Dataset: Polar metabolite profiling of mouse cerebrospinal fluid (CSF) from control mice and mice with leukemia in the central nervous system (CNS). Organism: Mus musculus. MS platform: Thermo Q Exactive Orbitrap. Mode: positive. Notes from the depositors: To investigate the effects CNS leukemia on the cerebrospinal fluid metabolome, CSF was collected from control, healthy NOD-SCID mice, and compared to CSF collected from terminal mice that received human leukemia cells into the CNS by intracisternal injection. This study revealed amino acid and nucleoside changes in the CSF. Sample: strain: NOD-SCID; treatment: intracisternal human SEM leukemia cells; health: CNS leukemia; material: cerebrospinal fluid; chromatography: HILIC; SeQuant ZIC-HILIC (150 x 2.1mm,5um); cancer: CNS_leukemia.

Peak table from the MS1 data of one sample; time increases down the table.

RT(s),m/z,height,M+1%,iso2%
575,227.066,6.8e5,-,-
575,247.044,5.3e5,-,-
575,210.087,5.2e5,-,-
575,145.060,4.7e5,-,-
575,112.112,4.1e5,-,-
575,424.144,3.3e5,-,-
575,116.126,3.0e5,-,-
575,306.117,2.6e5,-,-
575,212.103,2.5e5,-,-
575,361.075,2.3e5,-,-
575,294.053,2.3e5,-,-
576,267.097,8.5e5,-,-
576,205.118,4.9e5,-,-
576,314.086,4.8e5,-,-
576,426.160,4.7e5,-,-
576,257.065,4.0e5,-,-
576,369.053,4.0e5,-,-
576,301.066,3.8e5,-,-
576,120.044,3.7e5,-,-
576,468.134,2.2e5,-,-
578,265.102,1.7e6,-,-
578,229.081,9.8e5,-,-
578,188.055,6.3e5,-,-
578,339.102,4.4e5,-,-
578,231.060,4.4e5,-,-
578,376.122,3.9e5,-,-
578,379.134,2.6e5,-,-
580,208.081,1.0e6,-,-
580,438.123,7.2e5,-,-
580,246.108,6.1e5,-,-
580,418.097,5.7e5,-,-
580,327.070,4.8e5,-,-
580,160.108,4.7e5,-,-
580,262.102,3.8e5,-,-
580,338.144,3.6e5,-,-
580,312.070,3.2e5,-,-
580,351.139,3.1e5,-,-
580,209.044,2.9e5,-,-
580,189.066,2.9e5,-,-
580,440.139,2.5e5,-,-
581,298.112,2.2e6,10,-
581,192.086,2.1e6,-,-
581,219.097,1.8e6,-,-
581,399.143,1.4e6,28,-
581,370.133,6.0e5,-,-
581,266.123,4.9e5,-,-
581,358.123,3.9e5,-,-
581,88.039,3.7e5,-,-
581,284.096,2.7e5,-,-
581,269.076,2.6e5,-,-
581,207.097,2.6e5,-,-
581,311.086,2.5e5,-,-
581,152.082,2.1e5,-,-
581,337.123,2.0e5,-,-
583,110.057,1.5e6,-,-
583,158.044,1.4e6,-,-
583,218.065,1.4e6,-,-
583,150.076,1.2e6,-,-
583,377.118,1.0e6,-,-
583,375.091,8.1e5,-,-
583,359.107,7.5e5,-,-
583,89.071,6.8e5,-,-
583,340.086,5.6e5,-,-
583,252.072,5.1e5,-,-
583,433.094,4.9e5,-,-
583,349.123,4.0e5,-,-
583,398.128,3.7e5,-,-
583,414.123,3.4e5,-,-
583,312.128,3.2e5,-,-
583,412.144,2.8e5,-,-
583,273.071,2.8e5,-,-
583,168.029,2.7e5,-,-
583,158.173,2.6e5,-,-
583,365.118,2.6e5,-,-
583,376.134,2.5e5,-,-
583,429.062,2.4e5,-,-
583,370.076,2.2e5,-,-
583,208.060,2.1e5,-,-
584,280.102,1.4e6,-,-
584,100.112,9.4e5,-,-
584,175.071,8.6e5,-,-
584,332.097,8.5e5,-,-
584,407.081,8.1e5,-,-
584,216.063,5.9e5,-,-
584,98.096,5.5e5,-,-
584,428.274,3.8e5,-,-
584,398.165,3.7e5,-,-
584,300.070,3.1e5,-,-
584,448.107,2.6e5,-,-
586,242.076,1.1e6,-,-
586,339.139,2.9e5,-,-
586,100.039,2.2e5,-,-
588,320.097,1.3e6,-,-
588,164.091,8.9e5,-,-
588,452.139,6.9e5,-,-
588,247.139,5.4e5,-,-
588,131.034,3.0e5,-,-
588,167.045,2.5e5,-,-
589,252.107,1.8e6,-,-
589,318.081,1.0e6,-,-
